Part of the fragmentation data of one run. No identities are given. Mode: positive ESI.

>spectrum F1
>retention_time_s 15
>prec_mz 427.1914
mz	intensity
96.9323	6
159.0185	4
164.9374	15
177.0424	11
177.0785	21
186.9291	8
191.0030	4
191.0953	100
192.0991	10
193.0241	6
200.0096	5
200.0607	7
214.0264	6
216.9405	4
244.8941	5
246.8869	6
254.9197	5
276.0414	4

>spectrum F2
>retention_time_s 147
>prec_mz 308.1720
mz	intensity
84.0825	11
96.8670	11
110.0757	10
111.0731	16
125.0706	10
143.0632	12
167.1185	15
175.1192	10
178.1045	10
178.1363	11
183.1055	11
183.1324	14
195.1147	100
197.1566	10
227.1196	10
242.1820	10
245.0790	16
308.1732	51

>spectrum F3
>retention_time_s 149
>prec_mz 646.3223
mz	intensity
104.0532	15
147.1162	17
173.1310	15
201.0869	32
202.1198	15
215.1425	16
226.1551	25
244.1649	100
245.1448	15
245.1634	21
274.1460	16
314.1221	19
315.2044	31
424.2445	15
444.2458	24
446.2311	23
644.3143	17
646.3180	43

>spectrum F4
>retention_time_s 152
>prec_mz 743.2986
mz	intensity
108.0466	3
126.0567	13
127.0612	4
138.0556	6
168.0666	32
188.0690	4
204.0889	5
210.0787	5
227.9075	4
228.0876	23
318.1188	100
319.1223	15
336.1318	4
515.2899	4
521.1954	11
539.2046	7
540.2100	4
582.3011	3

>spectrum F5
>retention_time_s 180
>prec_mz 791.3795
mz	intensity
215.1393	100
229.1197	19
262.1055	17
276.1227	20
332.1447	22
344.1467	22
373.1724	55
430.1951	26
431.2138	43
455.2094	20
477.1966	38
502.2889	25
512.2771	23
530.2847	52
577.2472	20
659.3206	17
788.3658	18
791.3795	67

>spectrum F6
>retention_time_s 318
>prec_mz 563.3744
mz	intensity
131.0047	17
148.1215	13
159.1134	12
166.0685	12
173.0181	17
226.1496	12
232.1196	14
256.9941	13
329.2151	13
360.9238	14
383.0244	12
390.6761	17
407.2126	13
427.2747	13
435.1260	14
460.2426	15
503.0391	13
563.3771	100

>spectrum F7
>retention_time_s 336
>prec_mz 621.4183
mz	intensity
156.9967	15
157.0440	9
165.0634	10
221.1287	11
317.0375	12
326.2103	12
346.9005	10
409.1848	13
429.2289	11
496.8521	10
508.9778	11
517.2407	10
526.4911	11
540.0099	10
566.5676	11
577.2999	12
596.3037	10
621.4139	100

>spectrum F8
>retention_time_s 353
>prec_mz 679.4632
mz	intensity
220.0690	13
227.1017	10
285.1488	13
293.9537	11
315.9806	9
316.0725	13
322.8445	9
365.1439	9
442.8739	9
454.2668	10
485.5127	11
532.9018	11
536.2064	9
587.0352	10
614.0118	9
623.0146	10
641.1212	11
679.4633	100

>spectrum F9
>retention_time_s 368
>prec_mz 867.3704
mz	intensity
113.0244	2
131.0071	4
171.0757	2
277.0663	2
303.7889	3
395.2793	2
396.6836	2
406.8240	2
437.1948	7
438.2012	2
438.4710	2
452.9666	2
453.1686	100
454.0464	2
454.1693	28
454.2367	2
455.1689	17
456.1722	2

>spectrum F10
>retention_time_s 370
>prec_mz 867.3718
mz	intensity
131.0027	5
159.0511	4
217.1329	5
321.8096	4
374.2638	4
416.6626	4
423.1231	4
431.2377	4
437.1901	8
438.1884	5
447.9673	4
453.1689	100
454.1711	35
455.1759	4
455.8443	4
456.1677	12
665.5659	5
764.0939	4

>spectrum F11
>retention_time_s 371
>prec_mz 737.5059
mz	intensity
129.0984	10
157.1340	10
158.9157	12
175.0341	13
201.0979	10
249.0736	11
272.9721	11
277.2221	13
295.0078	10
322.1948	11
410.2115	10
437.1902	14
438.4839	10
559.1029	12
560.0434	12
644.9776	13
671.0544	12
737.5028	100

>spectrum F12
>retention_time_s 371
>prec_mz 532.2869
mz	intensity
98.9797	8
136.0863	9
136.9340	9
166.9847	7
171.1461	9
184.0779	7
188.9620	7
201.1205	10
203.1158	8
306.8459	10
321.9344	8
376.0812	8
410.1713	8
437.1949	100
438.1993	41
438.2675	9
439.1975	12
440.2006	10

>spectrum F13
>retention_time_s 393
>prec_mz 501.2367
mz	intensity
149.0231	15
163.1460	16
217.7688	14
223.0534	16
275.3088	14
317.1421	40
318.1751	15
335.1532	100
336.1594	45
353.1641	90
354.1689	18
355.1729	14
381.0705	14
409.1910	85
410.2596	15
411.1862	14
411.2668	15
427.1972	17

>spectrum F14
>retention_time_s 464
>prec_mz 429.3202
mz	intensity
103.0533	9
135.0003	15
175.0376	10
271.1259	8
299.2636	12
309.2827	21
310.2958	7
311.3068	8
324.3213	17
328.8442	8
337.1804	12
363.1257	11
364.1151	10
366.9465	8
393.2466	11
427.2507	8
427.3822	11
429.3179	100

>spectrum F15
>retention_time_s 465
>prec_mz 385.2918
mz	intensity
127.1491	11
151.0707	12
154.9410	11
181.1280	14
191.0743	9
198.8514	9
210.1447	12
220.9660	11
236.0492	13
238.7415	6
246.1358	11
274.9985	10
299.1187	6
322.9118	6
323.1297	6
324.2206	10
324.3254	55
385.2919	100

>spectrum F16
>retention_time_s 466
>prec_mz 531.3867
mz	intensity
205.1233	10
207.0039	10
216.9274	10
244.9023	8
264.0497	11
268.9890	10
293.1595	9
308.7530	9
322.9118	9
325.0561	10
330.0308	9
358.7480	10
380.0462	8
396.0697	9
414.2549	9
424.0879	10
491.1479	9
531.3861	100

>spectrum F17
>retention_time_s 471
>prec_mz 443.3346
mz	intensity
117.0734	11
129.1006	10
135.1186	10
139.0683	10
157.0841	10
182.1195	9
203.0250	9
226.1499	10
279.1483	9
280.1656	9
316.8008	12
317.0803	9
324.1744	9
336.8920	11
340.3314	16
341.3366	9
415.5026	10
443.3346	100

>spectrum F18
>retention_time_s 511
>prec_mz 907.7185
mz	intensity
242.2814	19
327.0590	9
343.2160	10
384.1975	10
465.3557	100
466.3578	57
466.4313	17
467.0842	12
467.3547	14
469.2821	10
471.9214	10
574.8847	10
663.4654	16
734.4832	10
740.5513	13
766.9657	10
771.9340	11
772.8401	10

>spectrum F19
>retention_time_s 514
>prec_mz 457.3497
mz	intensity
83.9085	12
117.0111	12
129.0510	10
161.0983	9
168.0395	10
185.1123	7
215.0463	8
216.1672	7
223.8183	11
257.8078	7
295.2400	8
311.1825	7
311.3052	11
314.1915	14
321.7417	8
354.9633	7
455.4666	10
457.3510	100

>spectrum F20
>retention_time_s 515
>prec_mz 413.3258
mz	intensity
84.0821	11
111.1220	8
121.0623	11
129.1006	10
134.0163	8
160.0328	9
245.0303	8
266.0858	8
284.1526	10
299.2529	15
323.2625	8
325.3997	8
359.2382	12
372.1783	10
384.2593	7
385.3632	9
411.2266	11
413.3259	100

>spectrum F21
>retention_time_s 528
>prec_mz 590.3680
mz	intensity
175.0429	20
189.0739	17
189.1263	15
243.1048	16
268.8102	18
280.1516	51
401.0510	17
407.8513	16
414.3406	18
421.2440	15
461.3015	16
470.3299	16
530.3456	44
531.3536	25
534.2930	19
587.5545	46
588.3442	18
590.3618	100

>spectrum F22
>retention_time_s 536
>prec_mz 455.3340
mz	intensity
110.0768	11
156.0692	10
158.0248	8
199.1098	12
226.1979	13
233.9651	21
267.2253	14
271.9778	12
283.1148	14
285.1454	8
285.2227	14
298.3185	13
302.1386	8
311.1860	12
331.9478	9
373.1800	13
414.3002	8
455.3365	100

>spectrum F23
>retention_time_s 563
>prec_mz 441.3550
mz	intensity
90.0383	9
135.1138	12
149.1297	11
158.9656	10
160.0704	12
183.0595	10
184.8985	9
185.8891	8
189.1640	13
244.8776	10
297.3543	7
332.4043	14
382.2897	10
387.3710	8
390.8374	12
394.1811	7
439.2537	9
441.3580	100

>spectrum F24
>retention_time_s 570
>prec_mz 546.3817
mz	intensity
121.0667	22
164.1556	16
167.0724	13
175.0640	16
183.0617	23
185.0789	13
255.1526	15
257.9706	17
281.1181	16
315.2071	13
431.2292	17
432.2363	14
434.2546	44
435.2463	22
437.2150	20
543.4188	19
544.3589	18
546.3768	100

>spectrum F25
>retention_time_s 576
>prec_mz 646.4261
mz	intensity
108.0937	11
150.9607	10
161.1308	10
171.0079	10
217.1001	10
234.1458	36
239.0424	11
262.1397	19
280.1553	18
281.2241	10
403.2018	19
459.2679	10
474.2987	12
534.3022	22
586.4099	30
587.4014	11
590.4106	13
646.4288	100

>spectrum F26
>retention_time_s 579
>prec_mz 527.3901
mz	intensity
88.9775	14
105.0606	11
119.0452	13
137.1013	14
146.9142	11
165.0582	11
185.1687	11
193.0827	16
242.2775	13
324.8042	10
333.2672	11
361.1957	10
371.1582	11
383.3371	10
485.4503	10
524.3037	11
525.2783	11
527.3950	100

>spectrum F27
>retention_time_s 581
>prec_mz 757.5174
mz	intensity
80.9506	19
136.0818	20
148.1460	17
175.1367	19
184.0746	38
195.0053	25
215.1449	21
233.1747	28
244.1600	17
273.2021	22
274.1888	20
291.2606	20
331.2027	17
496.3304	18
566.5279	20
663.4825	25
754.5446	20
757.5084	100

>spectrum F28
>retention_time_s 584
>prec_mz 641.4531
mz	intensity
188.1455	20
216.1395	18
234.1488	16
235.1553	15
262.1428	36
280.1508	20
289.1929	15
298.1629	33
299.1671	14
311.0138	13
317.1898	28
340.1774	14
411.2907	20
461.0023	14
477.3194	100
478.3261	14
586.3959	23
641.4509	75

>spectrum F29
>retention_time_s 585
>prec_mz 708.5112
mz	intensity
181.1174	5
440.2141	5
495.2662	74
496.2695	16
497.2755	6
551.2705	6
551.3269	78
552.3306	49
553.3292	7
565.5083	6
571.4713	5
607.3901	100
608.3910	36
609.3953	8
609.4541	5
663.4540	66
664.4557	30
665.4557	14

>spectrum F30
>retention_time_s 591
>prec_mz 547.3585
mz	intensity
106.0738	10
145.1057	13
150.0927	10
157.0839	100
158.0884	26
167.0642	9
171.0040	10
176.0621	10
189.0219	20
231.1940	10
288.2689	9
301.1419	22
302.1465	10
413.2642	73
414.2675	26
446.3400	11
449.9592	10
475.2733	11

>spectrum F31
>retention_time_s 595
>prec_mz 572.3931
mz	intensity
80.0553	18
177.0887	41
193.0860	18
203.1045	17
210.0501	18
247.1017	28
264.1279	19
266.1385	32
331.1608	25
332.2128	19
360.2162	23
400.2502	19
461.3007	17
462.3486	18
512.3763	28
564.5076	18
570.4404	21
572.3967	100

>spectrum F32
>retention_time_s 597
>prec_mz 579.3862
mz	intensity
157.1140	10
195.0965	13
206.8956	11
211.0926	11
217.1152	11
232.1382	11
240.2401	12
275.2562	11
369.2465	12
414.2597	11
466.2849	13
467.2599	28
468.2623	16
518.3814	11
576.3635	10
577.3682	55
577.4977	22
579.3868	100

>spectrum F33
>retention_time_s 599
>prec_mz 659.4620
mz	intensity
107.9739	20
292.1459	18
295.9194	19
306.2045	33
353.2116	33
381.2778	27
439.2082	26
463.3134	18
492.8187	17
495.2635	52
496.2782	17
547.3381	21
548.3427	47
551.3257	51
599.4447	28
601.4647	21
607.3885	32
659.4633	100

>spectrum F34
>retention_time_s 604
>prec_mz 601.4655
mz	intensity
141.1698	8
229.1555	8
265.1302	10
294.1787	10
295.2025	9
302.8214	8
322.1592	15
346.7900	9
421.2511	9
424.0601	9
427.2222	10
457.3024	10
469.2904	8
495.2900	10
541.7493	9
563.5821	12
579.5983	9
601.4652	100

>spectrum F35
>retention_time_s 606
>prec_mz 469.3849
mz	intensity
107.9657	6
132.9904	6
154.0811	7
162.9046	5
176.0672	6
184.8909	8
220.9483	6
268.1159	7
269.1194	6
284.8118	6
369.3451	6
428.3066	5
428.4177	7
459.2366	6
466.3584	8
466.5313	8
467.3586	6
469.3853	100

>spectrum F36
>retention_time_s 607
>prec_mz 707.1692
mz	intensity
145.0815	21
223.0663	35
356.0738	23
357.0750	36
359.0228	21
372.0960	21
431.0902	23
495.2582	35
496.2691	31
537.4879	25
551.3233	42
563.5067	25
564.4988	32
566.5079	21
607.3936	27
608.3897	31
705.4426	25
707.1692	100

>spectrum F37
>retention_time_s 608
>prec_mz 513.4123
mz	intensity
109.0986	3
178.0910	4
200.2023	3
260.8712	3
311.1682	3
341.6740	3
376.7827	4
380.0581	4
413.3009	4
435.7112	3
440.7717	3
444.6532	3
453.3515	4
480.2962	3
480.9979	3
509.0049	4
511.8253	4
513.4136	100

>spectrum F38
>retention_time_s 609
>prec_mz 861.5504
mz	intensity
163.1178	13
415.1769	100
416.1846	19
471.2383	99
472.2387	24
527.3007	70
528.3047	36
563.2233	30
564.2294	13
581.2401	40
582.2341	17
583.3608	27
619.2852	27
621.2974	14
637.3000	32
638.3002	18
675.3519	28
861.5505	37

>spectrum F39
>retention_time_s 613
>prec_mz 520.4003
mz	intensity
123.0432	13
149.0992	13
170.1979	13
191.1072	40
208.1322	17
208.1639	15
209.1183	47
232.1308	17
236.1256	20
250.1443	100
251.1503	60
278.1345	61
296.1487	33
296.1793	15
298.3458	18
408.2782	18
477.3142	20
520.3989	67

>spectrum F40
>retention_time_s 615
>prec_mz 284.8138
mz	intensity
44.9937	11
118.0670	10
133.0560	10
146.0607	28
147.0689	32
148.8386	10
159.0960	10
174.0523	15
175.0627	100
176.0634	10
185.9569	11
186.0569	49
187.0584	14
188.0703	64
200.0700	19
202.0843	16
229.1040	10
230.1162	10

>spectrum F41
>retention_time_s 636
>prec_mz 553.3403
mz	intensity
87.0481	13
95.0888	13
163.1457	14
178.1333	14
181.9718	13
206.1096	12
216.9190	12
341.1484	13
350.7989	15
385.1750	15
491.5664	14
497.2756	100
498.2794	29
550.6248	42
551.3561	19
551.4334	13
551.6297	38
551.7081	14

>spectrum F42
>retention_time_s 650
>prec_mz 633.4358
mz	intensity
156.1365	12
158.9658	15
177.1774	15
217.2004	12
251.1172	12
282.2762	13
409.1810	16
436.1770	14
461.1783	13
469.3812	13
509.3110	15
521.3120	26
523.3120	15
574.3891	12
585.5244	19
631.4033	33
631.5495	12
633.4350	100

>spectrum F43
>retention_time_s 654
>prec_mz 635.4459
mz	intensity
90.8925	4
162.0475	7
181.9577	5
219.0574	4
226.9507	5
260.9278	4
288.1865	4
372.9398	6
385.7902	5
443.2940	4
512.4168	4
521.3010	9
523.3214	13
524.3105	10
524.3428	5
632.3842	4
633.4354	26
635.4463	100

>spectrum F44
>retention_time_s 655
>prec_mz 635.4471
mz	intensity
90.9779	6
117.0901	6
162.0519	9
190.9199	5
226.9489	6
270.9970	6
354.7967	6
409.1854	7
449.1902	6
521.3010	22
522.3247	7
523.3184	15
524.3188	13
532.1330	6
568.3793	6
617.4319	7
633.4306	38
635.4445	100

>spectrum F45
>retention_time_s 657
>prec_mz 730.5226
mz	intensity
118.0908	11
150.0294	11
157.1202	11
157.1513	14
184.0750	12
226.9464	13
244.0292	11
279.0851	11
299.2910	10
322.2195	10
328.0982	11
337.1109	10
379.0435	13
622.3990	11
685.4260	11
686.4441	19
728.5017	16
730.5216	100

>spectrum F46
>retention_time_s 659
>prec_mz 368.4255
mz	intensity
57.9321	7
123.1160	8
172.9870	6
175.0797	14
179.1432	9
183.1895	10
184.8851	16
186.0628	8
193.0913	6
237.0982	11
244.0106	10
284.3067	6
290.3586	13
324.3288	9
330.1973	8
330.2949	7
349.3153	7
368.4276	100

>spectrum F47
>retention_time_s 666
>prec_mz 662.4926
mz	intensity
90.9739	19
176.0690	19
177.0728	19
188.0845	25
200.1195	33
215.1790	17
248.1409	19
307.1816	18
313.1859	17
320.8523	19
320.9555	18
383.2832	18
420.3400	20
439.3054	20
478.3088	18
550.3810	36
652.7509	18
662.4948	100

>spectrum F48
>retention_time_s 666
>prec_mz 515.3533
mz	intensity
90.9758	11
136.1131	12
176.0633	23
181.0843	12
184.8857	13
198.0719	13
211.0495	13
216.1774	12
232.9005	14
313.8688	17
318.7868	12
323.9326	13
426.8083	12
446.4087	13
448.2881	14
456.3888	12
513.4270	14
515.3488	100

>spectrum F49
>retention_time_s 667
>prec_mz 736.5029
mz	intensity
50.9525	18
120.9654	15
130.1664	15
164.0158	22
193.0844	23
221.0842	28
239.0894	84
251.1448	18
257.1010	24
297.1005	15
318.9055	15
384.7654	15
385.9361	16
523.2800	15
575.4765	18
733.4888	15
734.4911	31
736.4943	100

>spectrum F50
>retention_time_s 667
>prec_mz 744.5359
mz	intensity
117.0732	15
165.0173	15
236.1499	15
288.1909	27
312.0240	16
395.9233	18
414.2629	15
589.2984	21
593.3992	17
601.5430	15
643.3970	15
645.3629	41
684.4643	17
699.4117	20
701.0530	16
741.5223	15
742.5247	30
744.5393	100

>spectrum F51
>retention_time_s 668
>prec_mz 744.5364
mz	intensity
101.0590	12
120.9615	13
164.0115	24
187.0780	13
226.9484	24
234.1562	15
241.1109	14
263.0846	14
308.1628	25
309.1416	13
362.3374	15
564.4351	15
645.3615	16
699.4776	13
701.4293	13
702.4323	18
742.5198	13
744.5337	100

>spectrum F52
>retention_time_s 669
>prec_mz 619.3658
mz	intensity
117.0904	13
124.9445	12
142.9440	14
158.9605	14
162.0582	13
175.0399	12
176.0698	13
200.9537	12
207.2126	14
216.9220	12
222.2592	12
243.9444	12
300.9780	13
365.2380	14
578.5204	14
616.5690	12
617.4991	12
619.3624	100

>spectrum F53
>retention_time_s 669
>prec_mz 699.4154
mz	intensity
138.0549	9
145.0839	9
157.1211	9
164.0152	9
226.9482	32
229.1368	12
238.2654	9
268.7411	9
341.8940	9
387.1906	10
429.8424	10
498.2750	9
589.3060	14
645.3614	14
646.3701	9
676.5378	9
697.4478	10
699.4128	100

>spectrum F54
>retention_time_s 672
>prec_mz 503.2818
mz	intensity
135.0069	12
162.0500	11
175.1445	15
176.0718	12
181.1888	13
207.2118	12
210.0833	14
301.2045	12
415.2248	13
433.0988	13
442.4445	11
457.2827	23
458.2639	11
465.3810	15
501.3246	12
501.4287	14
501.5088	11
503.2836	100

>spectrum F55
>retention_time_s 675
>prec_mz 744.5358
mz	intensity
164.0141	7
244.1294	8
262.1486	6
269.1024	8
291.1443	6
308.1465	15
570.3796	7
572.3951	9
573.3882	6
603.5385	8
630.3952	7
684.5120	16
685.5169	7
687.4867	8
688.5099	8
701.4245	9
742.5176	19
744.5381	100

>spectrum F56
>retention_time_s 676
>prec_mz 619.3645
mz	intensity
104.9933	17
132.9869	19
142.9392	16
162.0468	35
184.8873	17
216.9242	19
229.2089	18
255.1519	18
256.9619	18
270.2160	21
279.2007	17
316.9592	23
344.1175	18
356.9312	18
577.4399	18
613.3598	16
616.5823	23
619.3644	100

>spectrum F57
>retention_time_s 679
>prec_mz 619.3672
mz	intensity
86.0968	14
100.9892	12
165.0891	13
212.1033	12
220.1663	11
226.9534	13
252.8841	15
291.0840	13
304.9855	15
315.1012	12
375.2642	15
414.9720	13
545.7401	12
573.3704	16
615.4852	12
615.5740	18
617.4363	12
619.3647	100

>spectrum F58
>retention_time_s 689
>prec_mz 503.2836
mz	intensity
87.8783	12
95.0867	12
162.0542	12
162.9983	10
163.9998	10
177.0735	10
301.2089	11
309.2139	12
319.1288	12
373.1558	11
389.4703	13
457.2794	20
457.3253	10
458.0568	12
472.1311	10
500.3892	11
500.5167	19
503.2811	100

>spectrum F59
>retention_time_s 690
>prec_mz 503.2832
mz	intensity
128.9606	11
135.0030	13
141.0280	13
161.0226	11
162.0569	16
168.0729	11
175.0323	14
185.8892	12
197.0226	10
252.8784	25
307.0963	10
323.9525	12
353.0181	12
458.2824	11
459.4843	15
500.2036	12
501.3485	19
503.2828	100

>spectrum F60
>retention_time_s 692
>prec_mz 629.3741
mz	intensity
99.0805	10
127.0242	10
221.0284	10
226.9489	9
227.9532	9
256.9657	9
271.9809	9
289.0559	11
338.0244	9
358.1236	12
388.9457	11
507.0784	10
519.2459	9
560.2547	9
585.4753	10
613.0463	9
627.4380	11
629.3738	100

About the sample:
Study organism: Homo sapiens
Instrument: maXis
Preparation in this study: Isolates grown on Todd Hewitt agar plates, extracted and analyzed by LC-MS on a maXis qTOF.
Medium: Todd Hewitt agar
Material: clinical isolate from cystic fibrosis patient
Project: CF Strains Todd Hewitt Agar
